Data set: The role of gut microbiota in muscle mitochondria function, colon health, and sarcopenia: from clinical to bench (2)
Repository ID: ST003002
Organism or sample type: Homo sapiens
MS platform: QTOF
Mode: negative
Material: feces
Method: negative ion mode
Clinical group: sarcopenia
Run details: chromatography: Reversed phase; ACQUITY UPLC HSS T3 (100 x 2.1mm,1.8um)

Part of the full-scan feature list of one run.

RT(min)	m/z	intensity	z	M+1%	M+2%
12.21	381.958	4.4e2	-	-	-
12.21	500.912	2.6e2	-	-	-
12.22	354.937	3.0e2	-	-	-
12.23	395.275	3.1e2	-	-	-
12.23	237.950	1.1e3	-	-	-
12.23	204.000	8.5e2	-	-	-
12.23	370.889	4.1e2	-	-	-
12.23	981.015	3.9e2	-	-	-
12.25	214.896	6.5e2	-	-	-
12.25	143.991	3.5e2	-	-	-
12.26	188.883	4.5e2	-	-	-
12.27	352.916	1.1e3	-	-	-
12.27	276.930	5.9e2	-	-	-
12.27	190.980	3.9e2	-	-	-
12.27	167.905	2.8e2	-	-	-
12.28	178.951	4.2e2	-	-	-
12.28	103.977	5.7e2	-	-	-
12.28	129.870	4.7e2	-	-	-
12.28	213.905	4.5e2	-	-	-
12.29	61.989	1.1e3	-	-	-
12.29	240.924	8.9e2	-	-	-
12.29	212.902	6.0e2	-	-	-
12.29	201.957	5.8e2	-	-	-
12.29	186.886	5.7e2	-	-	-
12.29	127.873	5.7e2	-	-	-
12.29	215.901	4.1e2	-	-	-
12.29	197.962	3.2e2	-	-	-
12.30	274.917	5.5e2	-	-	-
12.30	232.872	4.4e2	-	-	-
12.30	206.975	4.4e2	-	-	-
12.30	101.002	3.7e2	-	-	-
12.30	159.939	3.5e2	-	-	-
12.30	242.919	3.1e2	-	-	-
12.32	150.938	5.6e2	-	-	-
12.32	148.968	4.7e2	-	-	-
12.33	172.830	4.5e2	-	-	-
12.33	143.868	1.2e3	-	-	-
12.33	189.861	9.2e2	-	-	-
12.33	191.857	9.2e2	-	-	-
12.33	216.880	8.1e2	-	-	-
12.33	170.833	6.7e2	-	-	-
12.33	218.875	5.7e2	-	-	-
12.33	168.835	5.1e2	-	-	-
12.33	119.947	4.8e2	-	-	-
12.33	114.949	3.6e2	-	-	-
12.34	145.865	1.1e3	-	-	-
12.34	194.956	1.1e3	-	-	-
12.34	134.867	6.6e2	-	-	-
12.34	177.913	6.2e2	-	-	-
12.34	147.861	4.9e2	-	-	-
12.34	135.896	4.2e2	-	-	-
12.34	193.854	3.7e2	-	-	-
12.35	259.815	8.5e2	-	-	-
12.35	97.961	3.6e2	-	-	-
12.36	168.913	9.6e2	-	-	-
12.36	955.968	7.3e2	-	-	-
12.36	94.981	5.0e2	-	-	-
12.36	182.930	4.3e2	-	-	-
12.36	157.863	4.3e2	-	-	-
12.36	223.845	4.1e2	-	-	-
12.37	190.853	9.0e2	-	-	-
12.37	166.835	8.4e2	-	-	-
12.37	172.881	6.5e2	-	-	-
12.37	144.869	6.4e2	-	-	-
12.37	170.910	5.8e2	-	-	-
12.37	146.866	5.6e2	-	-	-
12.37	92.929	5.4e2	-	-	-
12.37	94.926	3.4e2	-	-	-
12.38	193.816	1.1e3	-	-	-
12.38	158.847	7.8e2	-	-	-
12.38	171.889	7.5e2	-	-	-
12.38	198.808	6.3e2	-	-	-
12.38	173.886	6.0e2	-	-	-
12.38	196.811	5.3e2	-	-	-
12.38	208.825	4.3e2	-	-	-
12.38	192.850	3.9e2	-	-	-
12.38	957.966	2.7e2	-	-	-
12.38	216.853	7.0e2	-	-	-
12.38	163.840	3.7e2	-	-	-
12.39	217.869	6.2e2	-	-	-
12.39	243.790	5.4e2	-	-	-
12.40	241.793	7.8e2	-	-	-
12.40	253.846	4.0e2	-	-	-
12.40	277.770	3.4e2	-	-	-
12.41	97.932	7.7e2	-	-	-
12.41	115.921	4.5e2	-	-	-
12.41	983.990	4.0e2	-	-	-
12.41	277.892	3.0e2	-	-	-
12.42	280.866	4.2e2	-	-	-
12.42	201.904	4.2e2	-	-	-
12.42	279.767	3.9e2	-	-	-
12.42	161.914	3.5e2	-	-	-
12.43	245.895	1.1e3	-	-	-
12.43	178.951	4.3e2	-	-	-
12.45	141.017	6.3e2	-	-	-
12.45	201.835	4.1e2	-	-	-
12.46	148.968	3.6e2	-	-	-
12.46	180.831	2.7e2	-	-	-
12.47	206.975	4.2e2	-	-	-
12.47	363.941	3.6e2	-	-	-
12.48	59.015	3.4e2	-	-	-
12.48	141.937	3.3e2	-	-	-
12.52	255.232	3.6e2	-	-	-
12.53	198.907	1.1e3	-	-	-
12.56	197.930	4.4e2	-	-	-
12.56	217.864	3.6e2	-	-	-
12.57	201.889	3.1e2	-	-	-
12.58	179.841	9.0e2	-	-	-
12.59	82.954	6.4e2	-	-	-
12.59	200.904	4.1e2	-	-	-
12.59	184.885	4.1e2	-	-	-
12.60	177.845	8.6e2	-	-	-
12.60	181.838	3.2e2	-	-	-
12.60	185.875	3.1e2	-	-	-
12.60	154.919	2.8e2	-	-	-
12.61	125.874	8.0e2	-	-	-
12.62	223.848	7.8e2	-	-	-
12.62	94.981	3.3e2	-	-	-
12.63	127.871	5.7e2	-	-	-
12.63	181.938	3.1e2	-	-	-
12.63	161.843	2.9e2	-	-	-
12.64	122.894	5.1e2	-	-	-
12.66	200.945	4.1e2	-	-	-
12.66	226.825	3.3e2	-	-	-
12.66	162.893	2.5e2	-	-	-
12.67	196.810	3.7e2	-	-	-
12.68	514.892	3.0e2	-	-	-
12.69	238.888	7.1e2	-	-	-
12.69	218.905	4.5e2	-	-	-
12.69	450.789	4.4e2	-	-	-
12.69	87.926	4.3e2	-	-	-
12.70	352.823	1.0e3	-	-	-
12.70	390.773	4.7e2	-	-	-
12.71	196.885	6.6e2	-	-	-
12.71	250.846	3.8e2	-	-	-
12.71	466.759	2.5e2	-	-	-
12.72	152.918	5.8e2	-	-	-
12.72	183.877	4.4e2	-	-	-
12.72	234.871	3.6e2	-	-	-
12.72	115.921	4.8e2	-	-	-
12.72	257.924	4.2e2	-	-	-
12.73	368.790	6.5e2	-	-	-
12.73	314.874	5.6e2	-	-	-
12.73	265.919	3.6e2	-	-	-
12.73	80.957	3.5e2	-	-	-
12.73	195.877	3.2e2	-	-	-
12.73	134.961	3.2e2	-	-	-
12.73	332.837	3.0e2	-	-	-
12.73	95.952	2.6e2	-	-	-
12.74	179.882	1.1e3	-	-	-
12.74	218.886	5.0e2	-	-	-
12.74	259.839	4.8e2	-	-	-
12.74	196.925	4.0e2	-	-	-
12.74	406.742	2.9e2	-	-	-
12.75	150.938	8.3e2	-	-	-
12.75	248.845	7.3e2	-	-	-
12.75	374.805	6.8e2	-	-	-
12.75	503.702	5.2e2	-	-	-
12.75	393.893	3.8e2	-	-	-
12.76	336.857	5.6e2	-	-	-
12.76	346.814	4.6e2	-	-	-
12.77	178.951	1.2e3	-	-	-
12.77	249.847	4.1e2	-	-	-
12.78	329.841	6.4e2	-	-	-
12.78	245.866	4.6e2	-	-	-
12.79	384.760	4.4e2	-	-	-
12.79	113.989	2.9e2	-	-	-
12.80	367.788	5.6e2	-	-	-
12.80	287.831	5.3e2	-	-	-
12.82	243.845	6.6e2	-	-	-
12.82	245.843	4.4e2	-	-	-
12.82	488.738	3.5e2	-	-	-
12.82	195.932	3.2e2	-	-	-
12.82	358.839	2.8e2	-	-	-
12.85	472.770	2.9e2	-	-	-
12.85	172.882	2.5e2	-	-	-
12.86	166.910	7.3e2	-	-	-
12.87	270.829	9.5e2	-	-	-
12.87	95.952	3.8e2	-	-	-
12.87	187.860	3.0e2	-	-	-
12.88	238.890	7.0e2	-	-	-
12.88	249.839	4.6e2	-	-	-
12.90	238.888	7.9e2	-	-	-
12.90	226.824	3.7e2	-	-	-
12.90	209.902	3.0e2	-	-	-
12.91	212.901	3.7e2	-	-	-
12.92	198.906	2.8e2	-	-	-
12.92	260.873	2.4e2	-	-	-
12.93	389.769	6.1e2	-	-	-
12.93	223.821	3.4e2	-	-	-
12.94	180.831	4.7e2	-	-	-
12.94	168.911	2.6e2	-	-	-
12.97	1036.992	2.7e2	-	-	-
12.97	181.937	2.7e2	-	-	-
12.98	194.889	2.9e2	-	-	-
12.99	405.828	4.6e2	-	-	-
12.99	162.893	3.6e2	-	-	-
12.99	981.015	2.7e2	-	-	-
13.00	172.881	3.1e2	-	-	-
13.01	157.863	3.9e2	-	-	-
